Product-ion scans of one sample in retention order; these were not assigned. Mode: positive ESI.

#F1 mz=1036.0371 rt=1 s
x=115.038 y=26
x=116.040 y=4
x=526.510 y=5
x=527.521 y=6
x=922.018 y=9
x=923.019 y=4
x=942.611 y=6
x=943.989 y=100
x=944.993 y=20
x=945.091 y=5

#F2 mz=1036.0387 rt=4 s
x=115.037 y=31
x=115.086 y=6
x=131.005 y=6
x=526.510 y=7
x=527.015 y=12
x=725.715 y=6
x=825.403 y=6
x=943.991 y=100
x=944.104 y=10
x=944.988 y=31
x=945.997 y=7
x=947.007 y=5

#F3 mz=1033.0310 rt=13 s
x=113.109 y=7
x=115.038 y=5
x=526.505 y=11
x=527.017 y=5
x=695.888 y=6
x=943.989 y=100
x=944.100 y=5
x=944.994 y=17
x=945.244 y=7
x=946.001 y=10

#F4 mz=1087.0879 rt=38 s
x=120.078 y=10
x=166.088 y=25
x=167.089 y=5
x=172.053 y=5
x=204.064 y=5
x=369.168 y=5
x=436.188 y=5
x=455.168 y=4
x=597.253 y=5
x=625.604 y=4
x=746.474 y=5
x=815.058 y=5
x=869.773 y=5
x=922.010 y=100
x=923.013 y=39
x=924.008 y=5

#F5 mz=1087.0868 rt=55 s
x=166.087 y=14
x=922.009 y=100
x=923.014 y=18
x=924.016 y=5

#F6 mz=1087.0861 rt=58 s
x=120.082 y=4
x=166.086 y=12
x=922.009 y=100
x=923.011 y=19

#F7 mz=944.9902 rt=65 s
x=112.050 y=67
x=203.106 y=68
x=248.101 y=64
x=251.145 y=80
x=281.028 y=50
x=283.101 y=63
x=292.160 y=64
x=310.121 y=56
x=329.177 y=55
x=365.104 y=50
x=376.214 y=58
x=389.136 y=68
x=390.168 y=49
x=423.130 y=54
x=428.150 y=52
x=432.038 y=61
x=432.244 y=57
x=511.143 y=68
x=548.578 y=50
x=573.361 y=55
x=575.610 y=51
x=615.123 y=57
x=628.163 y=73
x=654.095 y=75
x=685.971 y=58
x=738.306 y=57
x=833.178 y=58
x=944.993 y=100

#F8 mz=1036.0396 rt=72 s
x=115.037 y=31
x=115.090 y=18
x=116.946 y=10
x=147.120 y=10
x=325.160 y=10
x=365.101 y=14
x=395.199 y=11
x=487.182 y=11
x=509.068 y=10
x=524.114 y=12
x=527.172 y=12
x=528.492 y=13
x=541.084 y=14
x=578.246 y=11
x=634.842 y=10
x=643.259 y=13
x=741.269 y=15
x=804.305 y=11
x=860.715 y=19
x=922.001 y=18
x=928.353 y=10
x=943.988 y=100
x=944.103 y=12
x=944.153 y=11
x=945.001 y=35
x=946.020 y=13
x=946.723 y=11
x=947.005 y=11

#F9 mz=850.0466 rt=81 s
x=250.109 y=14
x=298.113 y=13
x=313.111 y=14
x=340.189 y=15
x=348.069 y=15
x=377.167 y=15
x=411.083 y=11
x=411.201 y=17
x=447.196 y=12
x=452.222 y=13
x=459.109 y=12
x=468.166 y=13
x=495.161 y=13
x=502.924 y=13
x=540.275 y=12
x=569.109 y=14
x=572.742 y=13
x=590.041 y=16
x=592.066 y=12
x=593.513 y=12
x=642.624 y=11
x=653.063 y=12
x=684.690 y=13
x=718.136 y=11
x=765.160 y=14
x=807.995 y=100
x=808.079 y=23
x=808.993 y=20

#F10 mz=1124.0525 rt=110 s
x=90.997 y=12
x=132.077 y=9
x=159.092 y=12
x=188.070 y=82
x=189.075 y=14
x=190.113 y=14
x=203.051 y=52
x=204.042 y=11
x=204.062 y=13
x=205.074 y=10
x=205.097 y=100
x=206.097 y=16
x=250.141 y=8
x=292.130 y=9
x=339.166 y=11
x=357.211 y=10
x=507.222 y=9
x=626.549 y=8
x=683.484 y=11
x=743.381 y=11
x=830.156 y=11
x=903.596 y=10
x=922.015 y=20
x=922.837 y=9
x=923.002 y=10
x=943.989 y=18
x=944.999 y=9
x=971.081 y=10

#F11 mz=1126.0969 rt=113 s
x=129.105 y=10
x=144.084 y=17
x=160.094 y=9
x=165.195 y=10
x=188.071 y=70
x=189.075 y=30
x=195.937 y=9
x=203.051 y=83
x=205.060 y=11
x=205.097 y=100
x=205.142 y=11
x=206.099 y=9
x=207.068 y=8
x=210.121 y=8
x=228.081 y=11
x=298.120 y=10
x=412.140 y=11
x=431.224 y=9
x=528.250 y=8
x=601.097 y=10
x=797.582 y=8
x=922.013 y=21
x=923.015 y=17
x=941.647 y=8
x=943.991 y=24
x=944.999 y=17
x=945.045 y=10
x=1009.882 y=8

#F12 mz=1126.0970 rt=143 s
x=73.914 y=5
x=74.995 y=7
x=118.067 y=7
x=146.058 y=6
x=187.869 y=6
x=187.899 y=5
x=188.072 y=76
x=189.072 y=13
x=202.817 y=5
x=203.053 y=32
x=203.971 y=6
x=205.098 y=100
x=206.102 y=25
x=207.101 y=7
x=228.087 y=7
x=250.112 y=11
x=284.099 y=12
x=310.177 y=7
x=334.111 y=6
x=359.175 y=7
x=437.201 y=6
x=677.354 y=5
x=856.044 y=6
x=898.136 y=6
x=922.016 y=25
x=923.031 y=9
x=943.990 y=24
x=944.975 y=6

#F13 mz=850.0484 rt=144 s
x=80.907 y=14
x=130.062 y=13
x=225.113 y=17
x=239.823 y=20
x=283.101 y=12
x=292.140 y=14
x=341.175 y=15
x=393.162 y=16
x=404.004 y=12
x=453.105 y=12
x=462.155 y=13
x=484.216 y=15
x=511.025 y=17
x=521.214 y=12
x=523.131 y=16
x=530.152 y=16
x=549.625 y=18
x=563.130 y=14
x=563.984 y=14
x=586.256 y=14
x=588.598 y=18
x=603.326 y=15
x=645.666 y=14
x=789.082 y=19
x=808.003 y=100
x=808.121 y=13
x=809.002 y=28
x=809.998 y=13

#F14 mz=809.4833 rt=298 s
x=102.070 y=12
x=116.071 y=12
x=174.046 y=12
x=186.118 y=13
x=187.142 y=11
x=215.138 y=13
x=228.096 y=17
x=229.157 y=21
x=339.295 y=12
x=342.179 y=15
x=343.196 y=28
x=344.179 y=20
x=344.215 y=13
x=360.192 y=21
x=428.215 y=12
x=455.259 y=13
x=473.274 y=100
x=474.274 y=41
x=493.274 y=12
x=520.701 y=11
x=572.338 y=11
x=573.345 y=12
x=574.266 y=11
x=604.010 y=11
x=702.438 y=13
x=707.404 y=11
x=777.443 y=12
x=787.397 y=14

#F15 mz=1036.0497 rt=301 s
x=115.035 y=27
x=143.121 y=7
x=229.161 y=9
x=268.093 y=9
x=344.171 y=14
x=345.175 y=9
x=345.271 y=7
x=385.224 y=8
x=527.008 y=22
x=536.290 y=9
x=545.314 y=8
x=572.547 y=9
x=573.542 y=9
x=583.320 y=8
x=623.324 y=8
x=814.128 y=9
x=819.434 y=9
x=847.365 y=10
x=849.438 y=8
x=868.185 y=8
x=893.103 y=8
x=895.933 y=8
x=901.392 y=9
x=925.980 y=9
x=928.474 y=9
x=943.984 y=100
x=944.990 y=39
x=1006.019 y=10

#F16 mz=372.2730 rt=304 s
x=87.049 y=19
x=112.016 y=19
x=112.113 y=48
x=113.119 y=20
x=119.045 y=20
x=122.075 y=18
x=134.994 y=17
x=149.021 y=16
x=154.075 y=21
x=158.122 y=100
x=159.119 y=18
x=159.139 y=20
x=164.044 y=16
x=165.072 y=20
x=211.081 y=23
x=212.065 y=22
x=219.046 y=16
x=234.195 y=16
x=235.060 y=16
x=243.055 y=15
x=248.180 y=19
x=251.035 y=17
x=254.242 y=16
x=266.929 y=15
x=271.093 y=16
x=271.123 y=15
x=287.025 y=20
x=312.152 y=17

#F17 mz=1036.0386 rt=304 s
x=115.038 y=74
x=138.961 y=16
x=175.039 y=13
x=187.115 y=15
x=214.119 y=13
x=227.098 y=24
x=245.114 y=24
x=299.034 y=14
x=344.177 y=37
x=345.176 y=14
x=427.274 y=17
x=456.208 y=15
x=461.920 y=19
x=465.392 y=19
x=482.713 y=20
x=492.899 y=13
x=521.251 y=17
x=526.504 y=39
x=528.497 y=17
x=586.319 y=14
x=601.405 y=20
x=620.335 y=17
x=654.303 y=13
x=780.945 y=14
x=922.050 y=16
x=926.503 y=14
x=943.989 y=100
x=944.998 y=45

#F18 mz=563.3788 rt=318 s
x=102.054 y=11
x=104.052 y=11
x=120.080 y=12
x=149.007 y=13
x=171.082 y=13
x=177.109 y=12
x=191.024 y=12
x=194.174 y=21
x=217.041 y=15
x=229.152 y=11
x=246.055 y=11
x=270.910 y=10
x=288.003 y=11
x=313.924 y=11
x=329.249 y=11
x=357.821 y=11
x=378.009 y=12
x=391.037 y=14
x=394.156 y=13
x=399.220 y=11
x=426.293 y=13
x=437.202 y=13
x=454.219 y=12
x=496.760 y=11
x=519.301 y=11
x=554.203 y=11
x=561.428 y=13
x=563.377 y=100

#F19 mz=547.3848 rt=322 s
x=98.981 y=10
x=115.962 y=8
x=178.129 y=8
x=208.878 y=9
x=224.162 y=8
x=229.156 y=7
x=232.255 y=8
x=251.150 y=74
x=251.204 y=14
x=252.154 y=11
x=266.958 y=8
x=269.971 y=8
x=276.881 y=9
x=281.955 y=9
x=308.188 y=9
x=335.198 y=9
x=345.193 y=8
x=347.176 y=8
x=367.943 y=8
x=370.280 y=8
x=400.050 y=8
x=407.304 y=10
x=452.488 y=10
x=475.047 y=9
x=529.387 y=18
x=530.376 y=11
x=540.311 y=7
x=547.383 y=100

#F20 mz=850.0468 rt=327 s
x=123.120 y=14
x=130.996 y=12
x=132.985 y=14
x=151.010 y=17
x=177.049 y=15
x=230.161 y=13
x=230.976 y=12
x=265.162 y=14
x=290.064 y=12
x=301.162 y=13
x=392.103 y=14
x=436.254 y=17
x=473.282 y=13
x=487.977 y=17
x=492.251 y=12
x=498.720 y=21
x=529.375 y=19
x=576.269 y=15
x=612.783 y=13
x=619.336 y=12
x=632.205 y=15
x=635.409 y=12
x=675.737 y=13
x=702.375 y=12
x=731.548 y=16
x=781.073 y=13
x=807.999 y=100
x=808.992 y=21

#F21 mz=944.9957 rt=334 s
x=147.064 y=23
x=200.902 y=22
x=219.175 y=26
x=283.145 y=24
x=307.188 y=22
x=309.122 y=28
x=310.030 y=26
x=383.938 y=24
x=401.448 y=23
x=401.958 y=24
x=407.248 y=23
x=423.364 y=100
x=423.428 y=23
x=424.364 y=41
x=424.394 y=24
x=441.369 y=87
x=442.383 y=40
x=537.534 y=23
x=582.033 y=25
x=600.420 y=30
x=641.199 y=33
x=700.795 y=22
x=777.932 y=23
x=782.046 y=23
x=819.065 y=24
x=912.498 y=23
x=941.001 y=31
x=944.998 y=42

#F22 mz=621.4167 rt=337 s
x=82.980 y=15
x=99.976 y=12
x=131.005 y=14
x=151.010 y=13
x=199.111 y=10
x=201.122 y=12
x=234.217 y=11
x=292.052 y=12
x=331.978 y=13
x=349.008 y=11
x=362.961 y=13
x=365.001 y=11
x=393.979 y=11
x=412.217 y=10
x=417.071 y=11
x=419.038 y=12
x=459.096 y=10
x=473.329 y=11
x=476.726 y=12
x=486.582 y=13
x=489.080 y=11
x=499.191 y=12
x=526.501 y=22
x=540.021 y=11
x=546.308 y=12
x=558.037 y=12
x=607.588 y=13
x=621.422 y=100

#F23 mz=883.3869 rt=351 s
x=169.018 y=7
x=208.080 y=8
x=265.314 y=7
x=286.184 y=8
x=298.133 y=8
x=299.137 y=9
x=337.214 y=7
x=337.240 y=7
x=353.203 y=8
x=369.088 y=8
x=376.272 y=8
x=392.484 y=9
x=404.888 y=7
x=409.055 y=8
x=419.238 y=7
x=452.272 y=9
x=453.189 y=100
x=454.193 y=36
x=455.188 y=13
x=455.253 y=8
x=498.023 y=8
x=548.885 y=8
x=553.313 y=8
x=568.042 y=7
x=653.037 y=7
x=687.304 y=7
x=704.293 y=8
x=773.242 y=7

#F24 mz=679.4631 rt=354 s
x=99.078 y=9
x=130.108 y=10
x=130.165 y=8
x=131.005 y=10
x=132.051 y=8
x=137.006 y=9
x=149.019 y=8
x=199.940 y=8
x=232.986 y=8
x=304.972 y=8
x=308.070 y=11
x=332.957 y=8
x=335.155 y=8
x=343.142 y=13
x=344.142 y=10
x=346.402 y=8
x=352.258 y=9
x=413.187 y=8
x=444.154 y=8
x=467.364 y=9
x=482.294 y=13
x=500.239 y=10
x=510.689 y=8
x=513.082 y=10
x=529.004 y=8
x=545.537 y=9
x=607.098 y=8
x=679.459 y=100

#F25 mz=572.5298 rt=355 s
x=104.052 y=14
x=104.107 y=14
x=112.991 y=17
x=126.056 y=18
x=131.003 y=44
x=135.079 y=14
x=149.012 y=35
x=150.966 y=17
x=189.163 y=15
x=216.964 y=16
x=230.103 y=16
x=347.928 y=15
x=351.050 y=15
x=352.698 y=16
x=362.245 y=13
x=367.141 y=13
x=376.060 y=15
x=405.941 y=14
x=423.031 y=15
x=442.488 y=13
x=444.263 y=13
x=446.138 y=14
x=451.504 y=16
x=507.119 y=15
x=507.497 y=18
x=516.510 y=13
x=526.509 y=100
x=536.009 y=14

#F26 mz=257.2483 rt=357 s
x=92.060 y=19
x=93.066 y=12
x=98.979 y=14
x=112.992 y=10
x=118.065 y=20
x=120.043 y=10
x=131.002 y=26
x=132.006 y=13
x=132.058 y=11
x=132.960 y=10
x=144.981 y=10
x=146.994 y=11
x=149.016 y=23
x=153.057 y=15
x=153.818 y=10
x=159.067 y=70
x=160.071 y=14
x=166.980 y=14
x=168.030 y=13
x=168.078 y=11
x=172.077 y=100
x=173.081 y=27
x=177.043 y=12
x=184.073 y=18
x=185.082 y=12
x=199.063 y=10
x=228.045 y=10
x=237.042 y=9

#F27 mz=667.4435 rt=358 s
x=81.073 y=5
x=123.045 y=5
x=131.003 y=5
x=219.184 y=5
x=295.161 y=5
x=314.661 y=5
x=316.170 y=6
x=317.176 y=13
x=317.676 y=5
x=334.187 y=6
x=335.189 y=42
x=336.194 y=17
x=337.237 y=13
x=347.268 y=5
x=351.178 y=7
x=352.183 y=5
x=353.128 y=5
x=353.200 y=100
x=354.206 y=26
x=355.210 y=6
x=371.208 y=42
x=386.216 y=5
x=458.304 y=5
x=483.805 y=5
x=613.410 y=6
x=631.423 y=53
x=632.427 y=21
x=633.431 y=10

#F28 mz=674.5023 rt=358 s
x=116.073 y=6
x=150.122 y=7
x=197.884 y=5
x=197.912 y=6
x=278.730 y=7
x=298.106 y=7
x=310.205 y=5
x=317.207 y=7
x=341.205 y=45
x=341.885 y=6
x=342.213 y=15
x=342.261 y=5
x=352.687 y=5
x=357.188 y=15
x=359.167 y=9
x=359.216 y=100
x=360.222 y=11
x=375.189 y=5
x=377.217 y=5
x=387.721 y=7
x=404.700 y=7
x=416.316 y=6
x=453.181 y=6
x=458.295 y=5
x=458.334 y=5
x=497.668 y=6
x=615.201 y=5
x=635.413 y=7

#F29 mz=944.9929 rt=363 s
x=67.996 y=31
x=80.946 y=31
x=112.993 y=36
x=140.071 y=31
x=175.025 y=27
x=294.769 y=28
x=310.219 y=34
x=319.223 y=49
x=331.768 y=40
x=341.205 y=35
x=359.198 y=31
x=398.974 y=51
x=402.177 y=27
x=413.275 y=31
x=436.167 y=27
x=457.449 y=44
x=496.724 y=36
x=520.153 y=29
x=621.271 y=30
x=708.102 y=42
x=729.114 y=35
x=756.004 y=41
x=760.849 y=31
x=778.953 y=35
x=833.448 y=38
x=855.178 y=30
x=871.668 y=27
x=944.997 y=100

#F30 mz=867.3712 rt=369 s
x=437.192 y=6
x=453.167 y=100
x=454.171 y=32
x=455.168 y=15

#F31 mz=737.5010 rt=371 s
x=62.958 y=12
x=117.095 y=13
x=135.080 y=11
x=151.006 y=10
x=188.142 y=10
x=211.145 y=10
x=219.084 y=10
x=229.149 y=13
x=242.188 y=10
x=245.095 y=16
x=247.078 y=12
x=275.114 y=11
x=305.010 y=12
x=314.182 y=10
x=332.162 y=12
x=394.156 y=10
x=413.490 y=11
x=437.196 y=43
x=438.194 y=17
x=439.274 y=12
x=474.173 y=12
x=511.988 y=11
x=526.378 y=12
x=544.998 y=15
x=567.441 y=10
x=584.972 y=11
x=600.396 y=12
x=737.501 y=100

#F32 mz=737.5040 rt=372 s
x=82.975 y=6
x=140.104 y=6
x=175.136 y=5
x=180.037 y=5
x=202.118 y=6
x=219.072 y=5
x=247.069 y=5
x=269.981 y=5
x=272.161 y=9
x=322.120 y=5
x=332.166 y=5
x=344.171 y=5
x=368.015 y=5
x=371.961 y=5
x=413.231 y=6
x=437.197 y=9
x=437.251 y=10
x=438.181 y=7
x=438.212 y=6
x=441.168 y=6
x=443.932 y=5
x=489.181 y=6
x=596.957 y=5
x=599.295 y=5
x=600.951 y=6
x=646.101 y=7
x=712.925 y=5
x=737.500 y=100

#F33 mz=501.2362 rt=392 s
x=166.082 y=9
x=169.176 y=10
x=223.122 y=8
x=233.147 y=10
x=264.121 y=9
x=294.851 y=8
x=302.080 y=11
x=303.181 y=8
x=309.167 y=13
x=311.092 y=8
x=317.141 y=44
x=330.701 y=8
x=335.154 y=74
x=335.203 y=14
x=336.152 y=23
x=337.154 y=8
x=353.163 y=100
x=353.216 y=9
x=354.160 y=23
x=402.221 y=9
x=403.054 y=9
x=407.169 y=8
x=409.189 y=86
x=409.248 y=9
x=410.191 y=24
x=411.394 y=8
x=456.272 y=9
x=499.053 y=8

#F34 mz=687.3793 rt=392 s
x=313.016 y=5
x=317.142 y=5
x=323.158 y=5
x=335.156 y=17
x=336.160 y=5
x=353.163 y=22
x=387.456 y=4
x=409.190 y=100
x=409.244 y=9
x=410.194 y=38
x=411.192 y=7
x=482.180 y=4
x=526.036 y=5
x=595.338 y=8

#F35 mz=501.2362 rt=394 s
x=160.809 y=9
x=175.086 y=10
x=180.098 y=10
x=183.074 y=9
x=205.772 y=9
x=215.138 y=9
x=234.807 y=8
x=238.895 y=8
x=240.853 y=10
x=241.106 y=8
x=265.020 y=8
x=274.896 y=9
x=301.179 y=8
x=317.141 y=40
x=317.193 y=12
x=320.122 y=8
x=324.680 y=11
x=332.268 y=8
x=335.153 y=100
x=336.162 y=12
x=337.150 y=9
x=353.162 y=100
x=354.175 y=16
x=355.208 y=10
x=371.222 y=9
x=404.148 y=8
x=409.189 y=47
x=410.195 y=17

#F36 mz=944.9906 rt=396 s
x=141.068 y=56
x=167.065 y=83
x=169.021 y=68
x=233.998 y=60
x=271.119 y=57
x=293.218 y=85
x=308.038 y=60
x=315.087 y=59
x=321.165 y=61
x=354.171 y=81
x=396.270 y=64
x=409.191 y=59
x=429.121 y=71
x=452.319 y=67
x=458.074 y=53
x=486.858 y=60
x=574.284 y=64
x=625.341 y=57
x=629.982 y=65
x=680.239 y=73
x=794.189 y=71
x=839.003 y=68
x=850.997 y=100
x=909.287 y=57
x=935.526 y=56
x=940.598 y=65
x=942.409 y=63
x=944.993 y=95

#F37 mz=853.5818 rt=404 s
x=101.059 y=16
x=175.131 y=32
x=234.180 y=13
x=261.150 y=13
x=266.988 y=13
x=301.275 y=12
x=304.132 y=13
x=309.229 y=16
x=317.974 y=22
x=428.018 y=15
x=429.030 y=14
x=529.548 y=11
x=539.051 y=14
x=569.981 y=15
x=583.252 y=12
x=599.047 y=13
x=622.922 y=12
x=719.137 y=13
x=759.199 y=13
x=759.418 y=13
x=761.962 y=16
x=807.995 y=42
x=808.998 y=17
x=813.170 y=14
x=827.175 y=16
x=833.883 y=12
x=851.066 y=12
x=853.588 y=100

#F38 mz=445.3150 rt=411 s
x=121.080 y=13
x=133.104 y=12
x=145.046 y=15
x=155.033 y=12
x=165.067 y=7
x=175.110 y=11
x=197.094 y=10
x=226.861 y=9
x=238.075 y=11
x=244.113 y=8
x=257.131 y=8
x=259.012 y=11
x=260.281 y=10
x=262.102 y=10
x=278.956 y=8
x=290.887 y=9
x=311.106 y=8
x=314.097 y=8
x=321.211 y=9
x=340.324 y=15
x=341.194 y=10
x=344.142 y=8
x=371.199 y=12
x=376.920 y=8
x=379.270 y=10
x=402.001 y=9
x=443.220 y=18
x=445.315 y=100

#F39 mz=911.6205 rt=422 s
x=116.987 y=11
x=117.093 y=32
x=133.081 y=11
x=133.968 y=11
x=150.059 y=12
x=175.128 y=13
x=204.062 y=16
x=233.177 y=11
x=319.227 y=12
x=341.187 y=10
x=360.125 y=12
x=426.214 y=13
x=466.769 y=10
x=508.803 y=12
x=522.240 y=12
x=529.017 y=12
x=593.353 y=10
x=616.252 y=11
x=626.246 y=10
x=661.155 y=14
x=671.443 y=11
x=684.045 y=11
x=714.937 y=14
x=815.518 y=11
x=855.241 y=10
x=887.995 y=10
x=908.993 y=11
x=911.626 y=100

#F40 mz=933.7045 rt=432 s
x=171.181 y=5
x=319.198 y=7
x=320.108 y=4
x=337.204 y=50
x=338.208 y=9
x=343.223 y=14
x=355.140 y=5
x=355.215 y=51
x=356.220 y=18
x=356.266 y=6
x=373.229 y=12
x=375.204 y=5
x=599.439 y=8
x=617.452 y=21
x=618.447 y=14
x=634.281 y=4
x=635.454 y=100
x=635.538 y=6
x=635.572 y=5
x=636.459 y=51
x=637.463 y=7
x=638.452 y=6
x=639.452 y=10

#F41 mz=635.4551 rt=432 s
x=127.029 y=9
x=233.773 y=8
x=275.045 y=8
x=281.128 y=9
x=282.139 y=8
x=319.193 y=45
x=320.197 y=27
x=321.208 y=12
x=321.237 y=8
x=336.995 y=8
x=337.097 y=8
x=337.204 y=100
x=338.207 y=26
x=338.252 y=9
x=339.208 y=7
x=355.214 y=83
x=355.262 y=15
x=355.347 y=8
x=356.217 y=20
x=370.215 y=8
x=373.304 y=7
x=393.264 y=9
x=397.189 y=9
x=420.166 y=8
x=599.423 y=12
x=618.453 y=9
x=630.666 y=10
x=635.453 y=8

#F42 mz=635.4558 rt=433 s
x=80.950 y=9
x=102.070 y=10
x=105.077 y=10
x=108.009 y=10
x=119.084 y=9
x=163.152 y=10
x=178.124 y=9
x=195.042 y=10
x=207.143 y=11
x=317.159 y=10
x=319.192 y=47
x=319.983 y=12
x=320.192 y=14
x=321.197 y=17
x=337.205 y=100
x=338.211 y=18
x=341.210 y=9
x=343.219 y=18
x=343.269 y=9
x=353.176 y=19
x=355.214 y=73
x=356.221 y=12
x=356.257 y=9
x=364.234 y=10
x=373.222 y=14
x=433.241 y=10
x=506.237 y=10
x=635.462 y=15

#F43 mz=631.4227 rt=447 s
x=141.035 y=6
x=149.028 y=6
x=160.952 y=5
x=166.080 y=5
x=196.887 y=7
x=205.094 y=5
x=207.761 y=7
x=225.274 y=6
x=230.124 y=6
x=242.280 y=8
x=319.225 y=16
x=320.227 y=7
x=335.116 y=6
x=335.191 y=25
x=335.245 y=5
x=336.195 y=6
x=337.240 y=6
x=338.115 y=5
x=339.180 y=5
x=341.204 y=8
x=353.198 y=68
x=353.726 y=7
x=354.203 y=12
x=355.198 y=5
x=371.209 y=100
x=372.216 y=29
x=373.206 y=12
x=631.422 y=33

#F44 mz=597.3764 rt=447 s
x=265.162 y=5
x=279.228 y=5
x=294.206 y=4
x=301.141 y=17
x=301.189 y=5
x=303.249 y=4
x=311.691 y=4
x=319.223 y=100
x=320.228 y=17
x=341.221 y=5
x=353.210 y=11
x=371.210 y=7
x=595.385 y=13

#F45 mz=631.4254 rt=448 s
x=176.126 y=12
x=222.081 y=20
x=226.996 y=13
x=244.125 y=14
x=319.221 y=21
x=320.236 y=13
x=335.194 y=31
x=336.195 y=15
x=337.283 y=14
x=338.105 y=13
x=341.211 y=21
x=342.028 y=11
x=351.258 y=15
x=353.200 y=78
x=354.203 y=25
x=355.200 y=13
x=361.394 y=12
x=371.072 y=12
x=371.160 y=12
x=371.211 y=100
x=372.217 y=23
x=373.222 y=17
x=451.081 y=13
x=483.180 y=14
x=503.160 y=12
x=575.311 y=13
x=629.399 y=12
x=631.427 y=28

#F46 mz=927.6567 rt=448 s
x=103.123 y=14
x=117.989 y=11
x=310.895 y=11
x=314.185 y=9
x=319.219 y=10
x=324.264 y=13
x=341.203 y=15
x=345.086 y=11
x=511.911 y=9
x=544.316 y=9
x=549.215 y=10
x=566.962 y=10
x=581.160 y=10
x=599.076 y=10
x=602.731 y=12
x=611.330 y=13
x=629.324 y=10
x=630.277 y=13
x=631.423 y=100
x=632.428 y=37
x=633.454 y=9
x=648.068 y=9
x=653.413 y=11
x=654.404 y=10
x=655.391 y=11
x=727.419 y=10
x=923.006 y=49
x=924.007 y=24

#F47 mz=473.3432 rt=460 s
x=119.082 y=8
x=125.935 y=9
x=155.078 y=10
x=183.098 y=15
x=201.012 y=14
x=216.997 y=9
x=222.884 y=16
x=250.959 y=11
x=252.160 y=11
x=267.931 y=8
x=274.146 y=21
x=281.148 y=10
x=295.117 y=10
x=311.744 y=14
x=321.119 y=10
x=322.927 y=10
x=323.195 y=10
x=335.297 y=10
x=336.062 y=9
x=353.195 y=15
x=361.855 y=9
x=362.158 y=12
x=364.189 y=8
x=396.955 y=8
x=424.300 y=10
x=457.211 y=10
x=471.336 y=14
x=473.347 y=100

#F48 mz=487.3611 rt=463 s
x=82.944 y=8
x=86.096 y=9
x=101.025 y=13
x=109.098 y=10
x=140.069 y=8
x=153.089 y=12
x=177.083 y=9
x=186.952 y=8
x=193.115 y=12
x=221.081 y=10
x=224.874 y=11
x=229.097 y=8
x=242.940 y=9
x=246.104 y=9
x=268.989 y=8
x=273.110 y=8
x=273.139 y=10
x=291.130 y=9
x=292.139 y=9
x=312.173 y=8
x=319.145 y=9
x=351.214 y=9
x=369.145 y=8
x=375.181 y=9
x=403.254 y=10
x=429.269 y=9
x=448.816 y=9
x=487.361 y=100

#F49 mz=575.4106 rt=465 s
x=95.087 y=9
x=100.921 y=12
x=129.067 y=10
x=188.000 y=9
x=196.168 y=9
x=203.109 y=9
x=224.008 y=14
x=230.085 y=9
x=307.201 y=9
x=317.212 y=11
x=319.226 y=12
x=328.225 y=13
x=348.218 y=9
x=362.991 y=10
x=364.963 y=9
x=376.245 y=10
x=399.057 y=9
x=403.657 y=12
x=417.339 y=10
x=451.503 y=10
x=452.975 y=10
x=464.911 y=9
x=481.251 y=9
x=483.272 y=9
x=518.051 y=11
x=519.147 y=13
x=526.501 y=9
x=575.409 y=100

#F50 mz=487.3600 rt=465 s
x=79.062 y=16
x=107.966 y=13
x=110.931 y=14
x=115.045 y=16
x=183.144 y=11
x=193.120 y=13
x=195.131 y=12
x=204.025 y=12
x=206.931 y=11
x=224.156 y=12
x=228.000 y=13
x=250.915 y=10
x=254.102 y=12
x=272.985 y=14
x=278.866 y=14
x=292.147 y=10
x=312.050 y=10
x=319.219 y=12
x=323.027 y=11
x=353.218 y=10
x=357.200 y=10
x=359.281 y=10
x=365.233 y=10
x=377.012 y=10
x=411.265 y=11
x=469.186 y=14
x=485.276 y=11
x=487.357 y=100

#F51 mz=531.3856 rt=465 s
x=121.104 y=13
x=123.118 y=15
x=135.003 y=10
x=138.067 y=12
x=140.064 y=12
x=150.132 y=12
x=176.064 y=10
x=186.126 y=13
x=204.110 y=11
x=214.160 y=10
x=223.140 y=12
x=235.972 y=10
x=244.877 y=13
x=251.057 y=15
x=262.144 y=10
x=275.962 y=12
x=293.167 y=13
x=313.013 y=11
x=320.912 y=12
x=321.250 y=10
x=337.251 y=11
x=365.191 y=12
x=396.025 y=15
x=401.093 y=11
x=417.217 y=10
x=451.161 y=11
x=497.349 y=10
x=531.386 y=100

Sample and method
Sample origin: Pseudomonas aeruginosa
Acquired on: maXis
Preparation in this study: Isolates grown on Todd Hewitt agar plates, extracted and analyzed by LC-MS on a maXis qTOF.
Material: clinical isolate from cystic fibrosis patient
Medium: Todd Hewitt agar
Dataset: CF Strains Todd Hewitt Agar
Keywords: Cystic fibrosis, bacterial isolates
